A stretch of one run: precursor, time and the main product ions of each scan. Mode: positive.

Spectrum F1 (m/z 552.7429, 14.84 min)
212.0556 (6), 213.0495 (11), 214.0838 (2), 241.0409 (5), 255.0114 (2), 256.0500 (100), 257.0536 (19), 258.0328 (2)

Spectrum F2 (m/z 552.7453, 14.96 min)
185.0621 (2), 212.0881 (4), 213.0529 (12), 214.0387 (3), 241.0131 (8), 241.9653 (2), 255.1260 (1), 256.0273 (100), 257.0820 (17), 258.0665 (2), 536.4072 (1)

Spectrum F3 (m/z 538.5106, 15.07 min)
169.0602 (4), 170.0510 (4), 173.0420 (3), 175.0547 (4), 187.1075 (6), 191.0346 (9), 196.0509 (4), 197.0366 (10), 198.0002 (3), 200.0914 (5), 201.0680 (5), 203.0459 (8), 214.0388 (3), 215.0201 (97), 216.0374 (14), 217.0843 (6), 224.0381 (3), 225.0361 (4), 227.0141 (8), 228.0019 (5), 233.0378 (7), 241.0568 (6), 242.0459 (93), 243.0373 (100), 244.0097 (28), 245.0624 (6), 260.0822 (6), 267.1683 (3), 294.3489 (5), 296.3459 (4), 424.1803 (3), 479.3578 (3), 480.3066 (9), 520.4420 (5), 521.3036 (15), 522.3613 (6)

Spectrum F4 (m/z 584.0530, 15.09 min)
220.9362 (2), 227.0475 (9), 229.0099 (2), 242.0412 (2), 243.0191 (7), 244.0164 (2), 256.0354 (5), 257.1011 (12), 258.0296 (5), 259.0266 (3), 261.0323 (7), 270.0588 (97), 271.0227 (33), 272.0553 (7), 285.0734 (3), 286.0280 (88), 287.0226 (22), 288.0284 (60), 289.0388 (11), 296.2991 (6), 303.9879 (3), 314.0690 (9), 324.0843 (2), 338.2911 (5), 440.3568 (2), 498.2539 (2), 524.3241 (4), 539.3909 (2), 550.2469 (3), 554.3331 (2), 564.4148 (11), 565.4043 (8), 566.3588 (100), 567.3284 (36), 568.3746 (6), 582.3417 (3)

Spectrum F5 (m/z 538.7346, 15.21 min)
191.0631 (5), 196.0061 (6), 198.0233 (4), 203.0103 (8), 215.0408 (88), 216.0553 (9), 216.9978 (5), 218.1054 (4), 223.9637 (4), 227.0641 (5), 228.0343 (6), 233.0066 (4), 240.0352 (5), 241.0442 (7), 242.0242 (100), 243.0292 (93), 244.0227 (25), 245.0379 (8), 253.0312 (5), 255.0092 (5), 256.1677 (5), 260.0068 (5), 286.1118 (4), 295.3213 (4), 296.1837 (6), 298.1806 (4), 468.3107 (4), 475.4239 (4), 478.3481 (5), 479.4067 (4), 480.1911 (4), 480.4190 (4), 520.2028 (6), 520.4789 (7), 521.3596 (21), 522.3832 (17)

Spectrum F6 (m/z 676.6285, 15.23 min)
196.0960 (2), 218.1131 (12), 219.1248 (1), 232.1290 (8), 233.0904 (2), 236.1248 (4), 250.0481 (1), 254.0909 (1), 336.1341 (93), 337.1255 (17), 338.2241 (2), 349.4297 (1), 350.1900 (43), 351.1720 (9), 352.1678 (2), 354.1740 (9), 368.1746 (3), 369.2857 (1), 449.2127 (11), 450.2443 (1), 463.2514 (28), 464.3381 (5), 465.2757 (3), 467.0634 (1), 481.2359 (1), 502.5472 (2), 549.3286 (36), 550.3026 (6), 563.2561 (100), 564.2871 (25), 565.3129 (5), 576.3453 (1), 633.3442 (1), 650.5563 (1)

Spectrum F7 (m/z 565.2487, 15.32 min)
227.0052 (4), 270.0257 (70), 271.0789 (11), 296.3036 (100), 297.3369 (23), 406.2916 (1), 546.6075 (1)

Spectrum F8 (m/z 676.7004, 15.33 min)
196.0876 (2), 210.0879 (2), 218.1015 (10), 219.0839 (2), 232.0955 (7), 233.0701 (1), 236.0843 (3), 254.0430 (2), 268.1110 (2), 336.1505 (91), 337.1574 (23), 338.1641 (2), 350.1270 (50), 351.1417 (8), 351.9990 (1), 354.1450 (11), 355.1618 (3), 368.2833 (4), 421.3142 (1), 449.1880 (12), 450.2958 (3), 463.2374 (37), 464.2510 (12), 465.2319 (3), 481.1703 (2), 521.2720 (1), 549.2337 (46), 550.2772 (11), 551.3169 (2), 562.2628 (3), 563.2483 (100), 564.2711 (23), 565.2516 (7), 583.0627 (1), 648.3890 (1), 656.4746 (2)

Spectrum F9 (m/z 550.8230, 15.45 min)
186.0523 (19), 205.0535 (6), 212.0172 (6), 213.0437 (14), 214.0940 (16), 215.0640 (8), 217.0666 (12), 229.0172 (63), 230.0625 (12), 231.1298 (4), 241.0354 (22), 242.0370 (10), 243.0914 (6), 247.0614 (11), 255.0485 (6), 256.0419 (71), 257.0449 (100), 258.0518 (45), 259.0922 (12), 284.0869 (7), 312.1168 (57), 313.0864 (11), 340.1250 (8), 354.0375 (6), 368.1651 (8), 382.2241 (9), 396.1512 (4), 436.1873 (7), 478.2622 (13), 492.3278 (5), 493.2955 (5), 494.3063 (9), 520.2987 (5), 532.3511 (6), 533.3641 (9), 534.3613 (10)

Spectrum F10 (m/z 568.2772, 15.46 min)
186.0072 (7), 198.0351 (3), 203.0749 (4), 205.0371 (5), 212.9848 (5), 214.0033 (7), 215.9866 (3), 217.0673 (6), 227.0222 (8), 229.0464 (38), 229.9988 (8), 241.0173 (6), 241.9978 (5), 242.9844 (3), 247.0424 (3), 255.0365 (3), 256.0510 (22), 257.0419 (31), 258.1318 (10), 270.0403 (100), 271.0546 (19), 272.0515 (8), 296.3041 (7), 297.2500 (4), 298.1064 (9), 312.0107 (4), 354.1561 (3), 480.3181 (5), 496.3688 (7), 522.3922 (6), 523.3906 (7), 536.3938 (4), 538.2638 (4), 550.3951 (8), 551.3033 (4), 552.3941 (6)

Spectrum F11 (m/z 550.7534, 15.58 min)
157.9905 (6), 186.0220 (9), 213.0469 (22), 214.0148 (16), 217.1187 (10), 225.0935 (6), 229.0480 (44), 241.0249 (11), 242.0128 (10), 247.0758 (10), 255.0385 (7), 256.0452 (93), 257.0266 (100), 258.0215 (31), 259.0778 (9), 273.9991 (7), 284.0540 (12), 292.2657 (6), 294.3214 (8), 312.0853 (48), 313.1136 (10), 368.2020 (11), 382.1250 (9), 396.2433 (6), 424.2382 (11), 438.2815 (7), 439.2870 (6), 479.2897 (7), 480.2685 (34), 480.4214 (7), 481.2380 (11), 492.2771 (7), 494.2810 (13), 532.3993 (6), 533.2136 (11), 534.3417 (7)

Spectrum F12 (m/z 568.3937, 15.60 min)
185.9892 (4), 189.0992 (2), 197.0306 (3), 198.0398 (2), 205.1029 (3), 212.9905 (2), 214.0009 (4), 214.9750 (3), 227.0712 (6), 228.0770 (3), 229.0741 (23), 230.0136 (3), 241.9600 (4), 247.0228 (4), 255.0176 (3), 256.0772 (46), 257.0334 (27), 258.0458 (7), 270.0259 (100), 271.0248 (30), 272.0366 (8), 294.2918 (3), 296.3271 (6), 297.1060 (5), 297.3120 (5), 298.0891 (5), 480.4473 (3), 497.2494 (3), 509.3525 (3), 522.3564 (5), 523.3179 (5), 524.2396 (4), 550.3235 (5), 551.2731 (3), 551.4578 (3), 552.3270 (8)

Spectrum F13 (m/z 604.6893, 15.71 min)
242.0219 (1), 264.2373 (1), 277.9716 (2), 280.0157 (6), 291.9262 (3), 292.1937 (3), 293.9965 (5), 294.9935 (70), 295.9971 (6), 307.9919 (100), 308.9774 (89), 309.7768 (1), 310.0124 (8), 310.9897 (3), 322.0255 (26), 323.0040 (5), 324.0842 (1), 333.0845 (2), 336.0913 (2), 340.4226 (2), 348.0444 (2), 349.1472 (1), 495.3345 (2), 532.1514 (2), 543.2717 (1), 545.3024 (2), 562.3908 (3), 584.8035 (2), 586.1641 (2), 586.4291 (2), 587.2130 (3), 587.3973 (2), 588.1902 (3), 589.2773 (37), 590.2722 (15), 591.2781 (5)

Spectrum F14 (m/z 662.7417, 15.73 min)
196.0991 (2), 218.1143 (9), 219.0954 (1), 236.1544 (5), 254.1195 (1), 336.1502 (82), 337.1232 (15), 338.1304 (3), 350.1185 (1), 351.1157 (1), 354.1281 (8), 355.1843 (4), 405.2282 (1), 449.2232 (27), 450.1817 (7), 451.3074 (2), 467.2786 (2), 489.3282 (1), 495.2014 (4), 496.2827 (2), 549.2526 (100), 550.2695 (25), 551.2308 (9), 552.2178 (3), 607.3228 (4), 608.1075 (1), 618.2792 (1)

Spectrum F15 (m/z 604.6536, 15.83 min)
247.2210 (4), 279.9314 (6), 292.1091 (4), 293.1356 (6), 293.9700 (4), 295.0039 (75), 296.0467 (11), 296.2475 (5), 307.9702 (100), 309.0130 (90), 310.0099 (10), 316.0539 (3), 322.0008 (24), 322.9972 (4), 338.2190 (4), 394.2718 (4), 465.3981 (4), 489.2520 (5), 495.4966 (5), 506.5264 (5), 515.2361 (7), 541.2315 (4), 543.4324 (6), 547.3940 (4), 548.9606 (7), 557.3351 (6), 560.4774 (6), 562.4371 (9), 570.5187 (7), 585.5129 (6), 586.4033 (27), 587.1300 (6), 587.5004 (7), 588.4938 (15), 589.2860 (42), 590.2780 (11)

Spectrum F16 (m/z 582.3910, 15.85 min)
180.0417 (1), 212.0448 (5), 213.0436 (14), 214.0695 (2), 215.0672 (1), 225.0042 (1), 238.1393 (1), 240.9992 (8), 242.1316 (4), 243.0173 (4), 256.0307 (100), 257.0674 (22), 258.0720 (7), 270.0461 (7), 270.9934 (3), 272.0284 (2), 283.9628 (1), 286.0103 (40), 287.0503 (17), 287.9795 (5), 312.2885 (2), 327.1435 (2), 368.3161 (2), 375.0070 (1), 408.3665 (3), 409.3659 (2), 434.2207 (2), 440.3019 (2), 480.3282 (1), 539.2821 (3), 552.3550 (2), 562.4497 (4), 564.3352 (4), 565.3564 (2), 566.4770 (3), 580.3551 (6)

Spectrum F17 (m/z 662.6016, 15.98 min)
218.0828 (14), 219.0902 (2), 236.1514 (4), 237.0582 (1), 336.1227 (95), 337.1485 (20), 338.1942 (4), 354.1705 (10), 355.1877 (2), 449.2430 (39), 450.2440 (6), 467.2281 (1), 495.1780 (1), 505.3322 (1), 549.2506 (100), 550.2644 (23), 551.3252 (8), 563.2894 (1), 607.2897 (2), 646.3495 (1)

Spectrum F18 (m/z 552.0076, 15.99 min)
169.0327 (4), 184.0457 (6), 186.0514 (12), 205.0245 (4), 212.0261 (7), 213.0634 (18), 213.9626 (8), 217.1205 (7), 225.1046 (5), 229.0406 (45), 230.0269 (12), 231.0398 (5), 240.9961 (16), 242.0462 (4), 247.0788 (7), 256.0402 (100), 257.0234 (73), 258.0497 (24), 259.0408 (5), 267.0290 (5), 270.0866 (4), 271.1451 (6), 284.0678 (5), 296.2584 (4), 312.0479 (11), 480.2794 (6), 481.2799 (4), 493.3355 (4), 494.3319 (11), 522.3818 (3), 532.3511 (4), 533.1433 (6), 534.4564 (9), 535.3419 (6), 536.3202 (4), 550.3313 (38)

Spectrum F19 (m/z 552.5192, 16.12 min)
184.0771 (6), 186.0782 (18), 189.0526 (4), 196.0551 (4), 200.1323 (4), 205.0441 (5), 212.0788 (10), 213.0608 (15), 214.0550 (11), 215.0772 (6), 217.0002 (8), 227.0399 (4), 229.0558 (87), 230.0491 (13), 231.0715 (7), 240.0950 (4), 241.0498 (17), 242.0625 (12), 243.0852 (4), 247.0646 (10), 255.0809 (6), 256.0746 (79), 257.0156 (100), 258.0065 (27), 259.0610 (9), 274.0490 (4), 298.0570 (8), 312.0900 (4), 480.2710 (5), 481.2172 (4), 494.2916 (4), 522.3874 (4), 534.3260 (5), 535.3475 (8), 536.2574 (5), 550.3579 (10)

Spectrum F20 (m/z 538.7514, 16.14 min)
186.0081 (24), 186.9827 (5), 189.0149 (5), 197.0002 (5), 213.0018 (18), 214.0132 (13), 214.9957 (14), 217.0518 (10), 226.0204 (7), 229.0417 (77), 230.0047 (13), 232.0293 (5), 241.0328 (20), 242.0113 (14), 243.0557 (13), 247.0467 (12), 255.0513 (7), 256.0435 (94), 257.0489 (100), 258.0482 (24), 259.1287 (6), 259.9851 (6), 267.1194 (6), 272.1095 (7), 274.0465 (6), 298.1415 (6), 312.1570 (5), 324.2853 (6), 366.3798 (7), 438.1924 (6), 480.2685 (7), 508.4513 (5), 519.4498 (6), 520.3925 (10), 521.3799 (11), 522.2596 (8)

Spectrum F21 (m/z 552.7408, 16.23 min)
186.0297 (17), 187.0811 (5), 189.0968 (4), 196.9903 (5), 205.0884 (8), 212.0497 (4), 213.0488 (13), 214.0053 (11), 215.0882 (5), 217.0713 (7), 224.1289 (4), 227.0503 (5), 229.0523 (100), 230.0632 (16), 231.1356 (6), 241.0189 (21), 242.0606 (9), 243.0548 (7), 247.0614 (9), 255.1340 (4), 256.0723 (82), 257.0408 (95), 258.0225 (23), 259.0443 (8), 274.1250 (4), 294.2332 (5), 298.0299 (6), 312.0937 (6), 480.2703 (11), 481.2768 (4), 494.3303 (9), 495.2888 (5), 510.3673 (4), 522.4301 (4), 535.3110 (7), 536.2586 (5)

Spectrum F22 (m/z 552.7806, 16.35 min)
186.0821 (10), 197.9994 (4), 205.0034 (7), 210.0870 (4), 212.0913 (6), 213.0576 (11), 214.0127 (9), 217.0273 (8), 225.0782 (5), 226.2093 (4), 229.0588 (100), 230.0384 (10), 230.9841 (4), 238.0804 (4), 239.0501 (4), 241.0611 (18), 243.1038 (5), 244.0341 (4), 247.0815 (13), 254.0259 (6), 255.0223 (4), 256.0917 (70), 257.0641 (69), 258.0476 (20), 259.0570 (8), 284.0511 (5), 297.3053 (3), 298.0491 (4), 300.0502 (4), 312.0190 (5), 410.2182 (6), 411.2718 (3), 480.2601 (4), 494.4505 (5), 535.3278 (4), 536.2726 (5)

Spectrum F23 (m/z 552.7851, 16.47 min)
186.0524 (14), 187.0706 (4), 197.0067 (3), 205.1131 (4), 210.9970 (3), 212.1102 (4), 213.0652 (11), 214.0882 (8), 215.0360 (6), 217.0658 (9), 229.0505 (72), 230.0269 (9), 231.0550 (4), 239.0805 (4), 240.0562 (3), 241.0517 (17), 242.0866 (7), 247.0810 (7), 255.0893 (5), 256.0705 (64), 257.0357 (100), 258.0510 (22), 259.0034 (6), 274.0091 (4), 294.3192 (5), 296.3162 (3), 298.0963 (7), 312.0961 (5), 410.1737 (4), 480.3349 (8), 493.3537 (5), 494.3785 (10), 522.3762 (5), 534.3745 (5), 535.4066 (9), 536.3431 (5)

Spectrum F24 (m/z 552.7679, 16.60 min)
186.0249 (16), 189.0658 (4), 201.0605 (4), 205.1096 (6), 211.0855 (4), 212.0728 (6), 213.0639 (14), 214.0108 (10), 215.0056 (9), 217.0579 (16), 224.9987 (4), 227.0342 (6), 229.0155 (88), 230.0342 (24), 231.1202 (4), 240.0799 (6), 241.0318 (16), 242.0118 (9), 243.0199 (7), 247.0519 (8), 256.0552 (76), 257.0392 (100), 258.0456 (23), 259.0834 (7), 274.0022 (7), 285.1046 (4), 296.3240 (4), 298.0518 (7), 300.0890 (5), 480.3134 (8), 493.3116 (4), 494.2412 (5), 522.3625 (5), 534.3422 (5), 535.4175 (14), 537.4103 (4)

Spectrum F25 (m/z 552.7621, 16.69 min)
186.0117 (19), 189.1353 (6), 197.0512 (7), 205.0568 (7), 213.0358 (22), 214.0120 (12), 215.0900 (12), 215.9890 (5), 217.0996 (16), 218.0869 (5), 222.9490 (6), 225.0367 (10), 228.0601 (4), 229.0510 (87), 229.9979 (19), 232.0724 (5), 241.0087 (19), 242.0373 (17), 243.0461 (5), 246.9905 (10), 255.0912 (6), 256.0782 (95), 257.0229 (100), 258.0408 (21), 272.0441 (5), 284.1441 (5), 296.3459 (6), 298.0508 (5), 312.0597 (5), 410.2090 (4), 439.3072 (4), 480.2654 (10), 494.4120 (5), 522.3275 (7), 535.3236 (16), 536.2749 (4)

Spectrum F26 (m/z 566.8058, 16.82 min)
185.0557 (5), 186.0169 (20), 198.0324 (5), 199.1324 (7), 211.0233 (10), 213.1500 (17), 215.0258 (9), 216.9721 (15), 229.0501 (87), 230.0369 (8), 231.0632 (10), 238.0877 (9), 240.2126 (5), 241.1170 (22), 242.0551 (11), 247.0669 (12), 254.0410 (11), 256.0718 (100), 257.0300 (79), 258.0398 (13), 258.9326 (6), 269.0825 (12), 270.0403 (87), 271.0753 (35), 271.9634 (5), 274.0110 (5), 281.1399 (5), 296.2769 (7), 308.2939 (15), 425.1903 (5), 466.1325 (7), 524.3916 (8), 548.2181 (6), 548.4427 (13), 549.3968 (8), 550.4519 (9)

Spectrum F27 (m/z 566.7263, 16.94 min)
186.0358 (8), 189.0730 (3), 205.0531 (5), 212.0390 (7), 213.0295 (15), 215.0451 (8), 217.0247 (6), 226.9870 (7), 229.0640 (53), 230.0818 (5), 231.0487 (6), 240.0271 (4), 241.0233 (9), 242.0490 (12), 243.0361 (5), 246.9818 (5), 256.0645 (46), 257.0253 (54), 258.0016 (12), 258.9621 (5), 269.0022 (4), 270.0182 (100), 271.0277 (22), 272.0602 (7), 296.2625 (7), 297.1054 (3), 297.2887 (4), 312.0092 (3), 438.1657 (4), 495.3234 (3), 507.3617 (5), 508.3278 (3), 548.3518 (4), 549.4473 (7), 550.4518 (11), 551.3339 (8)

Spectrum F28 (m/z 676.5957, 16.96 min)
196.0712 (2), 218.0965 (15), 219.0159 (1), 232.1120 (7), 236.1786 (4), 250.1817 (2), 251.1514 (2), 336.1341 (96), 337.1644 (20), 338.2094 (2), 350.1831 (49), 351.1771 (10), 352.1568 (2), 354.1835 (8), 355.1652 (2), 368.2110 (4), 393.1834 (1), 422.3990 (1), 435.2293 (1), 449.1844 (12), 450.2317 (2), 463.2107 (24), 464.2189 (6), 467.1400 (2), 481.2206 (2), 491.1909 (1), 495.3969 (1), 549.2155 (39), 550.2957 (11), 562.1648 (1), 563.2451 (100), 564.2361 (19), 565.3050 (3), 632.2851 (3)

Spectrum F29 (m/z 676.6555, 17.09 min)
218.0836 (13), 219.0450 (1), 232.1609 (11), 233.1250 (3), 236.0371 (2), 250.0797 (2), 336.1274 (91), 337.2078 (10), 338.1637 (2), 350.1588 (50), 351.1136 (7), 352.1634 (1), 354.1587 (14), 368.1615 (6), 369.0808 (1), 435.2593 (1), 449.2493 (15), 450.2485 (1), 454.2772 (2), 463.2414 (25), 464.2064 (5), 464.3797 (2), 465.1932 (2), 467.2573 (1), 482.3710 (1), 549.2871 (41), 550.1835 (6), 550.3486 (4), 562.3436 (1), 563.2676 (100), 564.2830 (24), 565.2402 (5), 608.7784 (2), 620.3736 (1), 632.3204 (2), 640.9606 (1)

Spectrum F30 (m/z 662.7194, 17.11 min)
196.0565 (2), 218.0877 (13), 219.0701 (2), 236.1204 (4), 237.0483 (1), 336.1482 (94), 337.1624 (24), 338.2338 (2), 354.1601 (9), 355.1452 (3), 388.1782 (1), 449.2226 (40), 450.2722 (8), 463.2178 (2), 467.3257 (2), 481.3228 (1), 495.2023 (1), 549.2350 (100), 550.2560 (28), 551.2446 (6), 552.3816 (1), 562.3475 (3), 564.3121 (2)

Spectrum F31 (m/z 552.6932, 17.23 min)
186.0174 (14), 197.0897 (8), 204.9940 (6), 211.0691 (3), 212.0367 (5), 212.9739 (12), 214.0307 (16), 214.9916 (6), 217.1081 (9), 224.9688 (3), 226.1264 (3), 227.1107 (3), 229.0191 (100), 230.0173 (11), 231.0834 (5), 240.0737 (6), 241.0550 (12), 242.0256 (9), 247.0489 (11), 255.0835 (4), 256.0622 (60), 257.0391 (89), 258.0570 (23), 259.0385 (11), 270.1562 (4), 298.0591 (7), 312.0334 (6), 438.1985 (3), 480.2635 (7), 493.4581 (5), 494.3558 (6), 522.4009 (9), 534.3809 (5), 535.3580 (8), 536.2368 (5), 536.5203 (3)

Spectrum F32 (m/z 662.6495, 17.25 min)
196.1249 (2), 218.1120 (10), 219.0916 (1), 221.1155 (1), 236.0865 (4), 254.0540 (1), 336.1615 (78), 337.1224 (17), 338.1484 (4), 354.1867 (11), 355.1210 (1), 405.1613 (1), 435.1916 (2), 449.2689 (36), 450.2121 (6), 451.0485 (1), 467.1943 (2), 477.2396 (2), 535.2281 (2), 549.2407 (100), 550.2519 (24), 551.2184 (3), 552.3197 (1), 562.2365 (2), 607.3901 (3), 618.2666 (1), 644.3859 (2), 645.5076 (1), 654.3621 (1)

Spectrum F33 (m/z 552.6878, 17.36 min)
186.0117 (16), 189.0415 (4), 205.0939 (5), 212.0451 (4), 213.0198 (16), 214.0515 (13), 215.0790 (9), 217.0202 (8), 225.0981 (6), 226.0383 (3), 229.0433 (89), 230.0585 (14), 231.0616 (5), 241.0203 (20), 242.0734 (10), 243.0504 (5), 247.0446 (7), 253.0329 (3), 256.0849 (81), 257.0238 (100), 258.0269 (29), 259.0966 (5), 270.1083 (3), 284.0064 (4), 298.0848 (9), 300.0667 (4), 312.1229 (4), 424.2654 (5), 480.2452 (3), 492.3659 (3), 494.3363 (7), 522.3978 (6), 534.3285 (5), 535.4265 (10), 536.3553 (4), 537.3214 (5)

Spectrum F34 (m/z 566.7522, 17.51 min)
169.0574 (8), 186.0142 (17), 197.1173 (5), 205.0995 (4), 211.0057 (6), 211.9528 (5), 213.0757 (19), 214.0179 (6), 214.9964 (5), 217.0772 (9), 224.0944 (4), 227.0221 (7), 229.0754 (70), 230.0963 (13), 231.0691 (5), 241.0318 (21), 242.0508 (12), 243.0322 (5), 247.0200 (8), 256.0707 (64), 257.0308 (81), 258.0545 (24), 259.0095 (5), 269.9989 (100), 271.0618 (29), 271.9891 (9), 298.0674 (4), 308.3187 (6), 312.1622 (8), 507.2841 (4), 508.3105 (4), 536.3036 (8), 537.2875 (6), 548.4987 (6), 549.3588 (15), 550.3696 (4)

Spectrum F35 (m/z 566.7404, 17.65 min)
186.0370 (4), 195.9731 (2), 196.9895 (5), 213.0471 (3), 215.0967 (4), 226.9978 (9), 227.9758 (2), 229.0371 (29), 230.0714 (6), 240.0611 (2), 240.9569 (4), 242.0473 (7), 243.1238 (2), 247.0242 (2), 255.0654 (3), 256.0804 (27), 257.0670 (23), 258.0626 (6), 259.0683 (2), 270.0372 (100), 270.9931 (25), 272.0415 (10), 296.3024 (3), 297.2604 (3), 298.1124 (2), 312.1548 (2), 340.0414 (3), 494.3727 (3), 508.3672 (2), 520.2155 (2), 538.3164 (3), 548.4199 (4), 549.4307 (3), 550.3173 (3), 550.5819 (2), 551.4784 (2)

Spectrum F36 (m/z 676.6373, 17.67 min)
218.0852 (12), 219.0258 (3), 232.1111 (7), 236.0954 (3), 250.0504 (1), 255.0434 (1), 269.0403 (2), 285.0435 (3), 335.1038 (8), 336.1310 (80), 337.1255 (21), 338.1750 (5), 339.0939 (4), 350.1800 (42), 351.1890 (10), 353.1255 (41), 354.1154 (17), 354.8793 (2), 368.0559 (2), 435.2455 (1), 449.2586 (15), 450.1939 (6), 463.2569 (27), 464.2411 (6), 465.2264 (3), 467.2273 (1), 522.3969 (1), 538.2401 (1), 549.2809 (42), 550.3195 (9), 551.1921 (1), 563.2504 (100), 564.2178 (22), 565.2986 (8), 601.4550 (1), 641.1619 (1)

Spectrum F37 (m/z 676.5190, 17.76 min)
218.0117 (12), 219.0488 (3), 232.1162 (8), 233.0814 (4), 236.1123 (4), 296.0842 (3), 322.0823 (2), 335.0938 (8), 336.1562 (100), 337.1261 (18), 338.1720 (4), 350.1723 (49), 351.2139 (11), 353.1277 (22), 354.1426 (12), 355.1473 (2), 363.1471 (3), 368.1410 (10), 449.2330 (15), 450.2591 (5), 463.2727 (29), 464.2340 (8), 465.2416 (4), 481.2433 (2), 522.0154 (2), 523.2776 (2), 549.2654 (52), 550.2509 (11), 563.2461 (90), 564.3065 (27), 565.2796 (6), 577.3362 (2), 633.6461 (2), 641.1196 (3), 656.5977 (2), 673.1497 (2)

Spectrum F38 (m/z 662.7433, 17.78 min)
218.0995 (8), 236.0848 (4), 336.1160 (75), 337.1267 (18), 338.1683 (4), 339.0540 (1), 354.1246 (12), 449.2677 (30), 450.2524 (7), 467.2163 (3), 495.2240 (13), 496.2372 (7), 549.2877 (100), 550.2621 (19), 551.2263 (19), 552.3213 (5), 563.3889 (1), 584.3969 (1), 607.3141 (18), 608.3599 (2), 619.4053 (2), 643.5555 (1), 646.3036 (1), 647.3697 (1)

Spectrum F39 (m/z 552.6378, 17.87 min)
186.0326 (18), 197.0126 (6), 204.9177 (5), 212.0757 (6), 213.0393 (11), 213.9988 (12), 215.0570 (6), 216.9251 (6), 217.1036 (6), 225.0063 (5), 229.0244 (96), 230.0778 (11), 231.0755 (7), 238.0750 (5), 241.0331 (16), 242.0451 (10), 243.0833 (5), 247.0248 (11), 255.1147 (6), 256.0681 (68), 257.0190 (100), 258.0354 (25), 259.0532 (5), 270.1230 (5), 284.0500 (4), 294.0573 (5), 352.3077 (4), 410.2428 (4), 424.2855 (5), 480.2804 (7), 481.2601 (8), 494.3165 (7), 522.3660 (5), 534.4784 (18), 535.3369 (11), 536.3562 (10)

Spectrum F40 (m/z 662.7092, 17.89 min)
196.1300 (1), 218.0690 (11), 219.0766 (3), 236.0976 (5), 322.2059 (1), 336.1435 (93), 337.1553 (17), 338.1535 (3), 354.1801 (11), 355.2079 (1), 449.2372 (35), 450.2252 (8), 495.2618 (13), 496.2372 (4), 535.2367 (1), 542.1956 (2), 549.2732 (100), 550.2774 (23), 551.2742 (26), 552.2754 (5), 562.2673 (1), 563.4131 (1), 581.2541 (2), 589.3865 (2), 607.2947 (16), 608.2797 (2), 616.3775 (2), 618.8277 (1), 640.3035 (2), 642.7022 (2), 643.5433 (2), 644.0596 (1), 644.5315 (1), 647.2891 (4), 653.3969 (1), 654.3539 (2)

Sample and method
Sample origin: Fungi
MS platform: amaZon X
Preparation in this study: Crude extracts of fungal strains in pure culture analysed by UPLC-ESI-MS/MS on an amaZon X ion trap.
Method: UPLC-ESI-MS/MS, amaZon X
Material: crude extract of pure fungal culture
Setting: root endosphere isolate
Data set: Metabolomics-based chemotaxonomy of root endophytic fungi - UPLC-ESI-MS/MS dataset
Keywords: Endophytes, Fungi
